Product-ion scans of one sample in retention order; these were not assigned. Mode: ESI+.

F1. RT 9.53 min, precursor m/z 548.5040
<peaks>
191.139:8
250.252:12
264.269:18
279.203:9
381.197:9
532.513:23
545.371:18
546.363:15
546.530:9
548.501:100
</peaks>

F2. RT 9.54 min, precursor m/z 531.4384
<peaks>
267.265:10
329.158:9
380.178:8
430.386:12
485.006:8
528.304:10
529.266:9
529.385:9
529.416:9
531.441:100
</peaks>

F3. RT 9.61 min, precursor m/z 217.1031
<peaks>
80.947:9
82.943:3
90.975:8
148.085:4
150.115:4
177.100:3
191.142:4
200.114:4
203.075:3
217.103:100
</peaks>

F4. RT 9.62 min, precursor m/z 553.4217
<peaks>
87.043:5
160.083:4
168.043:4
273.182:34
325.211:50
326.214:8
348.715:4
550.629:22
551.639:16
553.425:100
</peaks>

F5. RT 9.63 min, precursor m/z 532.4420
<peaks>
83.072:13
90.971:13
226.949:79
263.238:19
282.277:14
304.236:16
529.526:13
530.347:36
530.850:15
532.440:100
</peaks>

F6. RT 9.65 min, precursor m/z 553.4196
<peaks>
87.041:5
123.043:7
133.082:5
273.180:16
325.214:51
326.211:7
550.624:37
551.271:5
551.628:19
553.421:100
</peaks>

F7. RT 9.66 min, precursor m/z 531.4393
<peaks>
83.088:8
90.973:15
149.061:8
158.961:9
198.964:10
226.964:12
472.394:10
529.193:9
529.336:8
531.441:100
</peaks>

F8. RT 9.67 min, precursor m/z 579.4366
<peaks>
87.045:9
235.994:6
299.195:26
300.203:14
325.209:66
326.220:15
559.364:10
576.442:11
577.392:8
579.440:100
</peaks>

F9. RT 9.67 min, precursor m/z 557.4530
<peaks>
87.044:21
90.979:22
266.277:20
284.298:38
414.385:25
538.454:28
538.520:45
554.428:27
555.294:25
557.453:100
</peaks>

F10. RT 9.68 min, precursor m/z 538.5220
<peaks>
80.944:13
252.268:13
264.271:74
265.270:24
282.278:31
368.997:17
520.465:14
520.513:100
521.515:47
522.510:15
</peaks>

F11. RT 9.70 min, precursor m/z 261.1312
<peaks>
90.975:100
120.982:13
126.030:47
148.007:24
158.966:13
193.912:36
205.158:13
216.080:13
245.100:15
259.163:13
</peaks>

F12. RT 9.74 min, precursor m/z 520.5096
<peaks>
236.239:7
252.269:15
264.268:100
265.271:20
266.274:4
282.277:20
502.507:5
503.502:5
517.337:4
520.512:67
</peaks>

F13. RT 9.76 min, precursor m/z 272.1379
<peaks>
158.075:13
171.074:8
177.163:13
199.095:10
199.112:10
213.126:10
230.098:8
230.141:100
232.146:10
270.280:16
</peaks>

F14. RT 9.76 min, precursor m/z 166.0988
<peaks>
82.066:2
83.062:5
84.043:8
107.061:4
108.042:3
123.085:3
124.086:85
125.072:7
148.087:3
166.097:100
</peaks>

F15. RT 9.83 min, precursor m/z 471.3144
<peaks>
118.953:60
147.014:58
183.072:75
190.898:85
233.021:96
281.130:60
347.042:60
359.174:71
407.214:65
469.445:100
</peaks>

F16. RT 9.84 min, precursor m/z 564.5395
<peaks>
252.268:9
262.252:8
264.268:100
265.271:20
282.280:18
283.283:6
528.517:6
546.527:78
547.527:38
561.326:9
</peaks>

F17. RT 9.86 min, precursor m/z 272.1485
<peaks>
148.085:19
208.955:10
213.116:7
226.131:7
230.138:53
231.119:27
246.214:10
254.258:9
270.282:39
272.151:100
</peaks>

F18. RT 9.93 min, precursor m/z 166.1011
<peaks>
83.058:1
84.040:2
85.044:1
107.062:4
124.086:63
125.073:6
126.069:1
126.087:2
148.088:5
166.097:100
</peaks>

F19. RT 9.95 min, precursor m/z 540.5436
<peaks>
256.257:31
264.271:22
266.284:37
284.295:25
520.505:22
522.469:30
522.522:100
523.530:34
537.239:18
538.337:28
</peaks>

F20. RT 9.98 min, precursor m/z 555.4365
<peaks>
264.269:7
273.179:15
278.279:6
301.209:7
327.225:20
534.521:14
535.524:8
553.350:11
553.850:18
555.435:100
</peaks>

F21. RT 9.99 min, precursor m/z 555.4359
<peaks>
264.271:4
273.181:17
278.284:6
327.230:26
534.501:4
534.533:4
535.522:5
553.345:11
553.852:3
555.435:100
</peaks>

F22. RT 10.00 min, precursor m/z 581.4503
<peaks>
195.102:13
277.135:13
299.191:38
300.201:21
311.087:12
327.226:38
365.998:13
409.214:13
564.524:13
581.450:100
</peaks>

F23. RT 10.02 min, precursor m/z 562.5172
<peaks>
170.036:3
515.335:4
559.383:28
559.467:86
559.870:4
560.341:3
560.392:9
560.472:65
560.523:16
562.513:100
</peaks>

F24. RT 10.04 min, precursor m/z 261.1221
<peaks>
87.978:47
107.024:100
126.031:67
132.068:53
134.067:86
149.048:81
160.096:78
184.039:58
194.066:61
241.286:89
</peaks>

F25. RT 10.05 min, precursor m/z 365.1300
<peaks>
126.026:67
179.064:57
193.119:55
210.051:71
226.916:69
226.952:94
284.230:49
363.178:75
363.218:100
363.367:49
</peaks>

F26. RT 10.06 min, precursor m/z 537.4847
<peaks>
237.220:25
254.284:11
256.263:28
265.256:16
266.277:15
284.295:43
302.300:11
522.522:100
523.529:24
534.460:15
</peaks>

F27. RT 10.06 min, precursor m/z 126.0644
<peaks>
84.058:5
85.080:10
107.062:8
124.086:13
126.066:100
</peaks>

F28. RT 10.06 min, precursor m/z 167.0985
<peaks>
85.038:6
107.995:3
120.079:20
121.085:4
123.095:5
124.086:100
125.089:10
126.089:6
150.100:3
167.100:34
</peaks>

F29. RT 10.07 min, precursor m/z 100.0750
<peaks>
82.064:7
83.086:18
100.075:100
</peaks>

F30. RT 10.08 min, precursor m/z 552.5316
<peaks>
87.045:26
250.251:17
251.258:15
252.267:23
264.182:12
264.270:100
327.231:36
534.526:55
535.534:16
550.633:98
</peaks>

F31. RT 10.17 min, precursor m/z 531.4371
<peaks>
97.064:6
226.950:11
273.042:6
313.200:7
367.168:6
428.252:6
436.919:11
529.262:10
529.400:8
531.440:100
</peaks>

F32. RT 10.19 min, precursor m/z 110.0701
<peaks>
109.075:100
110.072:40
</peaks>

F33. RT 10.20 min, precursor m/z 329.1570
<peaks>
87.044:5
90.973:9
101.070:8
139.076:4
255.114:9
283.157:10
285.126:5
327.147:8
327.178:7
329.156:100
</peaks>

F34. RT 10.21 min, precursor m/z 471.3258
<peaks>
137.016:7
147.001:7
169.012:8
225.064:7
236.133:7
290.304:7
417.258:7
469.310:8
469.355:9
471.331:100
</peaks>

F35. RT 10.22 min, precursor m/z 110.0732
<peaks>
88.004:95
94.063:100
</peaks>

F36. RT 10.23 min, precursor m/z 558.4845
<peaks>
87.042:12
101.103:11
263.236:10
288.116:11
537.537:14
540.483:18
556.374:16
556.441:10
556.509:11
558.486:100
</peaks>

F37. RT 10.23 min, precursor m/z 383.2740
<peaks>
123.042:8
147.011:12
169.040:6
170.036:7
171.058:7
191.069:8
304.918:7
315.009:10
381.195:19
383.273:100
</peaks>

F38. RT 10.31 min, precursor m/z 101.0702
<peaks>
82.062:2
83.086:13
101.071:100
</peaks>

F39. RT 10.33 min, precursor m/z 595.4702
<peaks>
89.058:15
195.971:42
235.971:13
327.226:43
368.950:15
386.958:14
436.938:19
504.927:35
593.516:12
595.471:100
</peaks>

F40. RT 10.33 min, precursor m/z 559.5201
<peaks>
87.047:11
101.070:8
102.076:6
170.023:6
253.117:6
282.311:8
420.997:6
557.303:6
557.501:11
559.516:100
</peaks>

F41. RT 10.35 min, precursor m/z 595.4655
<peaks>
116.988:10
169.020:12
195.968:16
226.952:32
313.210:38
327.228:22
328.229:18
341.202:13
368.942:21
595.470:100
</peaks>

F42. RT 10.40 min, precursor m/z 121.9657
<peaks>
82.061:8
105.067:14
121.966:100
</peaks>

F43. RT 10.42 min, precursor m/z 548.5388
<peaks>
243.937:24
264.271:100
265.265:21
298.345:31
502.992:22
530.502:30
545.297:22
545.368:20
545.406:23
546.348:20
</peaks>

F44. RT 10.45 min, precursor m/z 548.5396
<peaks>
87.042:15
236.241:43
252.266:55
264.269:100
265.275:44
282.281:37
287.188:15
396.936:16
545.369:35
548.543:96
</peaks>

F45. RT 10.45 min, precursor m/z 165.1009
<peaks>
83.061:10
84.045:3
124.087:100
125.069:9
136.094:3
147.089:4
148.085:5
</peaks>

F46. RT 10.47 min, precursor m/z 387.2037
<peaks>
164.083:10
168.042:10
191.018:15
244.934:8
341.176:9
385.144:9
385.173:15
385.259:34
385.291:12
387.198:100
</peaks>

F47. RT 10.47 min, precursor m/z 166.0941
<peaks>
83.058:3
84.048:3
107.060:2
123.090:2
124.086:100
125.086:17
126.053:2
136.095:2
148.081:3
151.010:3
</peaks>

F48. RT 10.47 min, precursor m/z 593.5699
<peaks>
252.269:18
264.267:100
265.272:25
282.280:27
504.919:28
556.556:20
574.548:57
575.562:61
590.532:89
591.552:23
</peaks>

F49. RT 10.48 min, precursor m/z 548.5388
<peaks>
236.238:35
237.234:11
254.252:8
264.269:96
265.270:17
282.288:6
283.285:7
530.530:9
545.386:7
548.543:100
</peaks>

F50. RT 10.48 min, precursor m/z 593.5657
<peaks>
264.268:83
265.278:10
292.301:14
574.480:11
574.560:100
575.574:19
576.567:16
590.543:89
591.372:17
591.492:18
</peaks>

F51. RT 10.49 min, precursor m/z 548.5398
<peaks>
236.240:38
237.241:7
264.267:78
265.272:30
282.278:15
298.354:15
530.529:12
531.545:9
545.361:11
548.542:100
</peaks>

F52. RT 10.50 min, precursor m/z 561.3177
<peaks>
236.235:3
254.248:1
264.266:6
515.322:1
548.549:2
559.377:11
559.517:100
561.324:10
</peaks>

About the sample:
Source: Homo sapiens
Acquired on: impact
Method: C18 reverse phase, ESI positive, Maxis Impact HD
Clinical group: healthy
Material: feces
Time: day 12
Extract: ethanol-water (9:1)
Data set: Malawi Legume Study
